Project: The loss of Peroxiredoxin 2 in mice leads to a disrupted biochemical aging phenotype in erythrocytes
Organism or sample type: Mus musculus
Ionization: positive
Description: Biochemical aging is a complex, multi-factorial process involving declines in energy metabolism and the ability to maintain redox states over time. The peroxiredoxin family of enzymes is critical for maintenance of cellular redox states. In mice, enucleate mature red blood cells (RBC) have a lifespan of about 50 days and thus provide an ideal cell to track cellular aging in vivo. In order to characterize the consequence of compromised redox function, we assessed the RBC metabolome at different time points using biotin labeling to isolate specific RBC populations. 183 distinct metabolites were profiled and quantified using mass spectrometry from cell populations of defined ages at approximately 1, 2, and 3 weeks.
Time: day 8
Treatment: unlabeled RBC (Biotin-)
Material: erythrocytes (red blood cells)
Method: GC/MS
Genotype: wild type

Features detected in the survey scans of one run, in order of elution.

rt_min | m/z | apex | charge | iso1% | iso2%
4.30 | 57.1 | 1.5e5 | - | - | -
4.30 | 116.1 | 7.1e4 | - | - | -
4.30 | 169.8 | 6.6e4 | - | - | -
4.31 | 71.8 | 1.2e5 | - | - | -
4.31 | 96.1 | 7.1e4 | - | - | -
4.32 | 295.2 | 1.5e5 | - | - | -
4.32 | 206.3 | 1.4e5 | - | - | -
4.33 | 280.7 | 8.1e4 | - | - | -
4.33 | 126.1 | 6.2e4 | - | - | -
4.34 | 100.1 | 1.5e5 | - | - | -
4.34 | 173.3 | 1.1e5 | - | - | -
4.34 | 99.6 | 8.5e4 | - | - | -
4.35 | 267.2 | 6.3e4 | - | - | -
4.36 | 187.5 | 7.3e4 | - | - | -
4.36 | 218.6 | 2.5e5 | - | - | -
4.36 | 151.1 | 9.6e4 | 1 | 9 | -
4.36 | 142.5 | 6.6e4 | - | - | -
4.36 | 132.2 | 2.9e5 | - | - | -
4.36 | 88.9 | 2.5e5 | 1 | 8 | 13
4.36 | 105.1 | 2.0e5 | - | - | -
4.36 | 56.1 | 1.9e5 | - | - | -
4.36 | 51.2 | 1.9e5 | - | - | -
4.36 | 175.3 | 1.8e5 | - | - | -
4.36 | 203.1 | 1.6e5 | - | - | -
4.36 | 53.0 | 1.4e5 | - | - | -
4.36 | 85.1 | 8.7e4 | - | - | -
4.36 | 94.1 | 7.4e4 | - | - | -
4.36 | 104.2 | 6.4e4 | - | - | -
4.37 | 114.7 | 2.9e5 | - | - | -
4.37 | 70.1 | 2.9e5 | - | - | -
4.37 | 60.1 | 2.3e5 | - | - | -
4.37 | 144.1 | 2.2e5 | - | - | -
4.37 | 114.1 | 1.7e5 | - | - | -
4.37 | 143.3 | 1.6e5 | - | - | -
4.37 | 174.8 | 1.4e5 | - | - | -
4.37 | 121.0 | 6.9e4 | - | - | -
4.38 | 86.1 | 9.3e4 | - | - | -
4.41 | 208.1 | 1.7e5 | - | - | -
4.41 | 86.3 | 1.2e5 | - | - | -
4.41 | 170.2 | 7.2e4 | - | - | -
4.43 | 222.2 | 1.6e5 | - | - | -
4.43 | 103.0 | 1.3e5 | - | - | -
4.43 | 220.4 | 8.2e4 | - | - | -
4.43 | 223.1 | 7.8e4 | - | - | -
4.44 | 68.7 | 1.5e5 | - | - | -
4.44 | 205.9 | 9.3e4 | - | - | -
4.44 | 282.2 | 8.7e4 | - | - | -
4.46 | 209.1 | 9.0e4 | 1 | 24 | -
4.46 | 146.2 | 1.5e5 | - | - | -
4.46 | 187.3 | 8.9e4 | - | - | -
4.46 | 115.2 | 7.8e4 | - | - | -
4.47 | 59.1 | 2.9e5 | - | - | -
4.47 | 191.2 | 2.1e5 | - | - | -
4.47 | 71.2 | 1.9e5 | - | - | -
4.47 | 70.1 | 1.8e5 | - | - | -
4.47 | 177.1 | 1.6e5 | - | - | -
4.47 | 87.0 | 1.6e5 | - | - | -
4.47 | 225.1 | 1.4e5 | 1 | 17 | -
4.47 | 116.1 | 1.4e5 | - | - | -
4.47 | 189.2 | 1.4e5 | - | - | -
4.47 | 145.4 | 1.4e5 | - | - | -
4.47 | 190.2 | 1.3e5 | - | - | -
4.47 | 218.2 | 1.3e5 | 1 | 17 | -
4.47 | 84.2 | 1.2e5 | - | - | -
4.47 | 107.0 | 1.2e5 | 1 | 15 | -
4.47 | 144.1 | 1.0e5 | - | - | -
4.47 | 151.1 | 9.6e4 | - | - | -
4.47 | 176.0 | 7.5e4 | - | - | -
4.47 | 150.3 | 6.3e4 | - | - | -
4.47 | 178.9 | 6.3e4 | - | - | -
4.47 | 143.1 | 6.2e4 | - | - | -
4.47 | 132.2 | 6.1e4 | - | - | -
4.47 | 58.1 | 2.3e5 | - | - | -
4.47 | 149.1 | 2.2e5 | - | - | -
4.47 | 102.2 | 2.1e5 | - | - | -
4.47 | 131.1 | 1.7e5 | - | - | -
4.47 | 133.0 | 1.3e5 | - | - | -
4.47 | 180.1 | 1.2e5 | - | - | -
4.47 | 86.1 | 1.2e5 | - | - | -
4.47 | 63.1 | 1.0e5 | - | - | -
4.47 | 101.0 | 9.1e4 | - | - | -
4.47 | 57.2 | 8.3e4 | - | - | -
4.47 | 163.2 | 6.4e4 | - | - | -
4.47 | 99.0 | 6.1e4 | - | - | -
4.48 | 76.1 | 1.9e5 | - | - | -
4.48 | 318.1 | 1.3e5 | - | - | -
4.48 | 152.0 | 7.0e4 | - | - | -
4.48 | 319.1 | 6.8e4 | - | - | -
4.49 | 281.1 | 1.5e5 | - | - | -
4.50 | 169.9 | 9.9e4 | - | - | -
4.51 | 146.1 | 1.0e5 | - | - | -
4.53 | 206.1 | 1.0e5 | - | - | -
4.54 | 193.1 | 9.2e4 | - | - | -
4.56 | 146.5 | 1.8e5 | - | - | -
4.56 | 71.6 | 9.9e4 | - | - | -
4.57 | 187.9 | 1.4e5 | - | - | -
4.58 | 56.1 | 6.3e4 | - | - | -
4.58 | 100.0 | 7.6e4 | - | - | -
4.60 | 96.0 | 8.6e4 | - | - | -
4.61 | 280.7 | 7.4e4 | - | - | -
4.61 | 216.3 | 7.3e4 | - | - | -
4.61 | 146.3 | 2.2e5 | - | - | -
4.61 | 133.1 | 1.7e5 | - | - | -
4.61 | 145.6 | 1.6e5 | - | - | -
4.61 | 59.1 | 1.4e5 | - | - | -
4.61 | 218.1 | 1.1e5 | - | - | -
4.61 | 189.2 | 9.5e4 | - | - | -
4.61 | 145.1 | 8.5e4 | - | - | -
4.62 | 66.0 | 2.5e5 | - | - | -
4.62 | 131.1 | 2.0e5 | - | - | -
4.62 | 71.1 | 1.1e5 | - | - | -
4.62 | 87.2 | 7.0e4 | - | - | -
4.62 | 52.1 | 6.7e4 | - | - | -
4.62 | 86.2 | 8.1e4 | - | - | -
4.63 | 170.2 | 8.0e4 | - | - | -
4.63 | 148.4 | 9.7e4 | - | - | -
4.65 | 133.6 | 6.8e4 | - | - | -
4.65 | 89.0 | 7.4e4 | - | - | -
4.66 | 163.2 | 2.0e5 | 1 | 20 | 14
4.66 | 70.1 | 1.9e5 | - | - | -
4.66 | 190.1 | 1.0e5 | - | - | -
4.66 | 278.2 | 7.5e4 | - | - | -
4.66 | 162.9 | 1.7e5 | - | - | -
4.66 | 133.1 | 1.6e5 | - | - | -
4.66 | 206.0 | 9.1e4 | - | - | -
4.66 | 267.2 | 6.8e4 | - | - | -
4.66 | 117.2 | 6.2e4 | - | - | -
4.67 | 206.4 | 8.6e4 | - | - | -
4.67 | 282.3 | 7.0e4 | - | - | -
4.69 | 191.7 | 6.5e4 | - | - | -
4.69 | 145.4 | 9.6e4 | - | - | -
4.70 | 116.0 | 1.6e5 | - | - | -
4.70 | 141.1 | 1.0e5 | - | - | -
4.70 | 130.2 | 7.8e4 | - | - | -
4.70 | 61.1 | 7.8e4 | - | - | -
4.70 | 132.1 | 6.5e4 | - | - | -
4.70 | 101.1 | 2.5e5 | - | - | -
4.70 | 141.9 | 2.4e5 | - | - | -
4.70 | 71.1 | 1.6e5 | - | - | -
4.70 | 117.1 | 7.0e4 | - | - | -
4.72 | 209.2 | 9.7e4 | - | - | -
4.73 | 96.8 | 1.4e5 | - | - | -
4.73 | 168.7 | 1.9e5 | - | - | -
4.74 | 134.2 | 2.4e5 | - | - | -
4.74 | 186.1 | 1.5e5 | - | - | -
4.74 | 160.2 | 8.5e4 | - | - | -
4.74 | 167.1 | 8.0e4 | - | - | -
4.74 | 268.0 | 6.1e4 | - | - | -
4.74 | 111.1 | 2.8e5 | - | - | -
4.74 | 67.0 | 2.7e5 | - | - | -
4.74 | 185.1 | 2.5e5 | - | - | -
4.74 | 132.1 | 2.5e5 | - | - | -
4.74 | 125.2 | 2.4e5 | - | - | -
4.74 | 240.9 | 2.4e5 | - | - | -
4.74 | 98.2 | 2.4e5 | - | - | -
4.74 | 118.9 | 2.3e5 | - | - | -
4.74 | 194.2 | 2.2e5 | - | - | -
4.74 | 66.0 | 2.0e5 | - | - | -
4.74 | 210.1 | 1.7e5 | 1 | 21 | -
4.74 | 108.1 | 1.7e5 | - | - | -
4.74 | 193.2 | 1.7e5 | - | - | -
4.74 | 80.3 | 1.6e5 | - | - | -
4.74 | 89.1 | 1.5e5 | - | - | -
4.74 | 105.0 | 1.4e5 | - | - | -
4.74 | 253.6 | 1.3e5 | - | - | -
4.74 | 181.2 | 1.3e5 | - | - | -
4.74 | 123.2 | 1.0e5 | - | - | -
4.74 | 183.1 | 9.1e4 | - | - | -
4.74 | 65.1 | 8.2e4 | - | - | -
4.74 | 222.3 | 7.7e4 | - | - | -
4.74 | 179.2 | 7.5e4 | - | - | -
4.74 | 242.2 | 7.4e4 | - | - | -
4.74 | 92.1 | 7.0e4 | - | - | -
4.74 | 174.2 | 6.3e4 | - | - | -
4.75 | 254.2 | 2.6e5 | - | - | -
4.75 | 52.1 | 2.3e5 | - | - | -
4.75 | 51.3 | 2.2e5 | - | - | -
4.75 | 241.3 | 2.1e5 | - | - | -
4.75 | 91.0 | 2.1e5 | - | - | -
4.75 | 112.1 | 2.1e5 | - | - | -
4.75 | 109.0 | 2.0e5 | - | - | -
4.75 | 106.1 | 1.9e5 | - | - | -
4.75 | 124.9 | 1.9e5 | - | - | -
4.75 | 193.9 | 1.8e5 | - | - | -
4.75 | 184.1 | 1.7e5 | - | - | -
4.75 | 141.6 | 1.4e5 | - | - | -
4.75 | 182.1 | 1.2e5 | - | - | -
4.75 | 65.0 | 1.2e5 | - | - | -
4.75 | 93.0 | 1.0e5 | - | - | -
4.75 | 124.1 | 9.5e4 | - | - | -
4.75 | 136.1 | 9.1e4 | - | - | -
4.75 | 165.1 | 8.8e4 | - | - | -
4.75 | 94.0 | 1.0e5 | - | - | -
4.75 | 95.0 | 6.3e4 | - | - | -
4.76 | 133.1 | 1.9e5 | - | - | -
4.76 | 189.0 | 9.6e4 | - | - | -
4.76 | 355.2 | 7.5e4 | - | - | -
4.76 | 103.0 | 2.6e5 | - | - | -
4.76 | 189.7 | 2.5e5 | - | - | -
4.76 | 218.1 | 2.0e5 | - | - | -
4.76 | 191.1 | 1.5e5 | - | - | -
4.78 | 163.2 | 1.1e5 | 1 | 21 | -
4.78 | 206.6 | 1.4e5 | - | - | -
4.78 | 96.1 | 1.2e5 | - | - | -
4.83 | 355.1 | 6.4e4 | - | - | -
4.83 | 146.6 | 1.6e5 | - | - | -
4.83 | 52.1 | 6.3e4 | - | - | -
4.84 | 115.1 | 8.4e4 | - | - | -
4.84 | 86.3 | 1.7e5 | - | - | -
4.84 | 145.8 | 7.5e4 | - | - | -
4.85 | 206.7 | 2.2e5 | - | - | -
4.85 | 281.1 | 1.5e5 | - | - | -
4.86 | 91.4 | 8.7e4 | - | - | -
4.86 | 107.1 | 7.4e4 | - | - | -
4.86 | 54.1 | 2.3e5 | - | - | -
4.86 | 57.1 | 1.8e5 | - | - | -
4.86 | 89.0 | 1.8e5 | - | - | -
4.86 | 91.0 | 1.6e5 | - | - | -
4.86 | 61.1 | 1.3e5 | - | - | -
4.86 | 66.4 | 1.2e5 | - | - | -
4.86 | 60.1 | 8.1e4 | - | - | -
4.86 | 80.2 | 7.0e4 | - | - | -
4.87 | 149.1 | 1.1e5 | - | - | -
4.87 | 66.1 | 1.0e5 | - | - | -
4.87 | 53.1 | 8.1e4 | - | - | -
4.87 | 355.1 | 8.0e4 | - | - | -
4.87 | 79.0 | 7.8e4 | - | - | -
4.87 | 115.1 | 6.4e4 | - | - | -
4.88 | 93.1 | 6.5e4 | - | - | -
4.88 | 96.0 | 9.2e4 | - | - | -
4.88 | 170.1 | 7.2e4 | - | - | -
4.89 | 203.3 | 2.3e5 | 1 | 25 | 19
4.89 | 141.3 | 1.6e5 | - | - | -
4.89 | 101.1 | 1.5e5 | - | - | -
4.89 | 208.1 | 1.3e5 | - | - | -
4.89 | 116.1 | 9.1e4 | - | - | -
4.89 | 54.3 | 6.9e4 | - | - | -
4.90 | 56.1 | 2.9e5 | - | - | -
4.90 | 84.1 | 7.4e4 | - | - | -
4.90 | 87.0 | 7.0e4 | - | - | -
4.90 | 187.8 | 6.9e4 | - | - | -
4.90 | 167.1 | 1.9e5 | - | - | -
4.90 | 193.9 | 1.2e5 | - | - | -
4.90 | 68.4 | 6.9e4 | - | - | -
4.90 | 194.6 | 1.0e5 | - | - | -
4.90 | 282.2 | 6.4e4 | - | - | -
4.92 | 86.2 | 2.2e5 | - | - | -
4.92 | 205.2 | 1.7e5 | - | - | -
4.92 | 177.2 | 1.2e5 | - | - | -
4.92 | 99.6 | 1.0e5 | - | - | -
4.92 | 61.0 | 8.5e4 | - | - | -
4.92 | 94.8 | 8.2e4 | - | - | -
4.92 | 206.2 | 8.0e4 | - | - | -
4.92 | 93.8 | 6.5e4 | - | - | -
4.92 | 60.0 | 6.3e4 | - | - | -
4.93 | 80.6 | 2.2e5 | - | - | -
4.93 | 94.5 | 1.6e5 | - | - | -
4.93 | 133.1 | 1.5e5 | - | - | -
4.93 | 87.1 | 1.3e5 | - | - | -
4.93 | 71.1 | 1.3e5 | - | - | -
4.93 | 57.1 | 1.3e5 | - | - | -
4.93 | 145.3 | 1.2e5 | - | - | -
4.93 | 117.1 | 1.2e5 | - | - | -
4.93 | 132.2 | 1.1e5 | - | - | -
4.93 | 66.9 | 7.2e4 | - | - | -
4.93 | 88.0 | 6.5e4 | - | - | -
4.93 | 115.0 | 6.4e4 | - | - | -
4.93 | 144.5 | 6.3e4 | - | - | -
4.93 | 100.0 | 1.7e5 | - | - | -
4.94 | 192.1 | 1.5e5 | - | - | -
4.94 | 68.3 | 6.6e4 | - | - | -
4.96 | 191.1 | 1.2e5 | - | - | -
4.98 | 120.0 | 1.1e5 | - | - | -
4.99 | 149.0 | 1.2e5 | - | - | -
4.99 | 170.0 | 7.4e4 | - | - | -
5.00 | 82.1 | 7.4e4 | - | - | -
5.00 | 58.1 | 9.8e4 | - | - | -
5.01 | 96.1 | 1.1e5 | - | - | -
5.01 | 56.2 | 9.8e4 | - | - | -
5.01 | 86.2 | 9.6e4 | - | - | -
5.02 | 203.2 | 1.3e5 | - | - | -
5.02 | 59.1 | 1.3e5 | - | - | -
5.02 | 189.2 | 1.1e5 | - | - | -
5.02 | 70.1 | 6.7e4 | - | - | -
5.02 | 144.2 | 1.7e5 | - | - | -
5.02 | 131.2 | 1.0e5 | - | - | -
5.02 | 117.1 | 8.0e4 | - | - | -
5.02 | 66.1 | 7.2e4 | - | - | -
5.04 | 193.1 | 1.1e5 | - | - | -
5.04 | 356.3 | 9.4e4 | - | - | -
5.04 | 357.0 | 7.1e4 | 1 | 23 | -
5.04 | 355.1 | 2.1e5 | - | - | -
5.04 | 355.9 | 9.8e4 | - | - | -
5.04 | 206.3 | 8.1e4 | - | - | -
5.05 | 132.7 | 8.1e4 | - | - | -
5.05 | 89.1 | 9.2e4 | - | - | -
5.05 | 190.3 | 8.2e4 | - | - | -
5.06 | 145.1 | 7.2e4 | - | - | -
5.07 | 170.1 | 1.4e5 | - | - | -
5.07 | 96.0 | 8.0e4 | - | - | -
5.08 | 132.8 | 7.1e4 | - | - | -
5.08 | 84.1 | 6.7e4 | - | - | -
5.08 | 97.2 | 6.4e4 | - | - | -
5.08 | 100.2 | 1.8e5 | - | - | -
5.08 | 115.2 | 6.5e4 | - | - | -
5.09 | 186.3 | 2.1e5 | - | - | -
5.09 | 59.1 | 1.9e5 | - | - | -
5.09 | 101.1 | 6.7e4 | - | - | -
5.09 | 117.0 | 7.4e4 | - | - | -
5.09 | 187.2 | 7.0e4 | - | - | -
5.09 | 142.2 | 6.5e4 | - | - | -
5.10 | 281.1 | 1.5e5 | 1 | 19 | -
5.10 | 187.8 | 9.4e4 | - | - | -
5.10 | 58.2 | 1.5e5 | - | - | -
5.10 | 266.9 | 9.1e4 | - | - | -
5.10 | 71.2 | 7.9e4 | - | - | -
5.10 | 130.2 | 7.1e4 | - | - | -
5.11 | 231.1 | 1.4e5 | - | - | -
5.11 | 148.1 | 1.3e5 | - | - | -
5.11 | 146.2 | 1.2e5 | - | - | -
5.11 | 216.2 | 9.8e4 | - | - | -
5.11 | 133.1 | 1.0e5 | - | - | -
5.12 | 72.1 | 2.9e5 | - | - | -
5.12 | 190.8 | 7.8e4 | - | - | -
5.13 | 355.2 | 9.9e4 | 1 | 23 | 25
5.13 | 267.3 | 7.8e4 | - | - | -
5.13 | 204.1 | 7.5e4 | - | - | -
5.13 | 268.2 | 6.7e4 | - | - | -
5.14 | 192.2 | 2.0e5 | - | - | -
5.17 | 205.4 | 6.3e4 | - | - | -
5.17 | 195.2 | 7.5e4 | - | - | -
5.17 | 117.1 | 6.4e4 | - | - | -
5.18 | 209.1 | 9.1e4 | - | - | -
5.18 | 210.3 | 6.7e4 | - | - | -
5.18 | 56.2 | 6.6e4 | - | - | -
5.19 | 151.1 | 6.7e4 | - | - | -
5.19 | 131.1 | 6.7e4 | - | - | -
5.20 | 120.0 | 9.0e4 | - | - | -
5.20 | 66.0 | 6.6e4 | - | - | -
5.21 | 115.1 | 6.5e4 | - | - | -
5.22 | 192.1 | 2.0e5 | - | - | -
5.22 | 242.1 | 1.4e5 | 1 | 10 | -
5.22 | 99.9 | 9.9e4 | - | - | -
5.23 | 58.2 | 9.7e4 | - | - | -
5.23 | 193.1 | 8.8e4 | - | - | -
5.23 | 187.7 | 6.5e4 | - | - | -
5.23 | 96.2 | 7.3e4 | - | - | -
5.24 | 71.3 | 6.1e4 | - | - | -
5.25 | 191.2 | 1.3e5 | - | - | -
5.25 | 189.2 | 6.2e4 | - | - | -
5.26 | 117.1 | 1.2e5 | - | - | -
5.27 | 131.3 | 6.6e4 | - | - | -
5.28 | 179.3 | 6.4e4 | - | - | -
5.29 | 146.3 | 1.7e5 | - | - | -
5.29 | 179.1 | 1.1e5 | - | - | -
5.29 | 133.1 | 8.1e4 | 1 | 16 | -
5.29 | 131.1 | 8.1e4 | - | - | -
5.29 | 209.1 | 7.6e4 | - | - | -
5.30 | 58.1 | 1.0e5 | - | - | -
5.30 | 190.7 | 7.4e4 | - | - | -
5.30 | 69.1 | 1.9e5 | - | - | -
5.30 | 206.4 | 9.7e4 | - | - | -
5.30 | 84.1 | 2.3e5 | - | - | -
5.30 | 196.2 | 1.5e5 | - | - | -
5.30 | 181.2 | 7.1e4 | - | - | -
5.30 | 83.0 | 6.1e4 | - | - | -
5.31 | 70.0 | 1.1e5 | - | - | -
5.31 | 100.1 | 9.5e4 | - | - | -
5.31 | 68.3 | 7.1e4 | - | - | -
5.32 | 281.1 | 2.5e5 | - | - | -
5.32 | 146.2 | 1.1e5 | - | - | -
5.32 | 282.1 | 1.1e5 | - | - | -
5.32 | 119.9 | 1.1e5 | - | - | -
5.32 | 66.1 | 8.9e4 | - | - | -
5.32 | 78.4 | 6.7e4 | - | - | -
5.32 | 216.1 | 9.2e4 | 1 | 24 | -
5.32 | 119.1 | 6.5e4 | - | - | -
5.32 | 103.6 | 6.1e4 | - | - | -
5.33 | 78.1 | 2.2e5 | - | - | -
5.33 | 188.1 | 2.0e5 | - | - | -
5.33 | 149.1 | 1.8e5 | - | - | -
5.33 | 79.1 | 1.4e5 | - | - | -
5.33 | 57.3 | 1.4e5 | - | - | -
5.33 | 51.2 | 1.2e5 | - | - | -
5.33 | 63.1 | 1.0e5 | - | - | -
5.33 | 104.2 | 8.8e4 | - | - | -
5.33 | 64.2 | 8.3e4 | - | - | -
5.33 | 115.1 | 7.5e4 | - | - | -
5.33 | 52.1 | 7.1e4 | - | - | -
5.33 | 116.0 | 6.4e4 | - | - | -
5.33 | 117.3 | 6.2e4 | - | - | -
5.33 | 72.4 | 2.6e5 | - | - | -
5.33 | 105.1 | 2.6e5 | - | - | -
5.33 | 74.1 | 2.2e5 | - | - | -
5.33 | 55.1 | 1.2e5 | - | - | -
5.33 | 88.9 | 7.8e4 | - | - | -
5.33 | 267.1 | 6.5e4 | - | - | -
5.33 | 115.3 | 6.2e4 | - | - | -
5.36 | 96.4 | 6.6e4 | - | - | -
5.37 | 146.1 | 6.6e4 | - | - | -
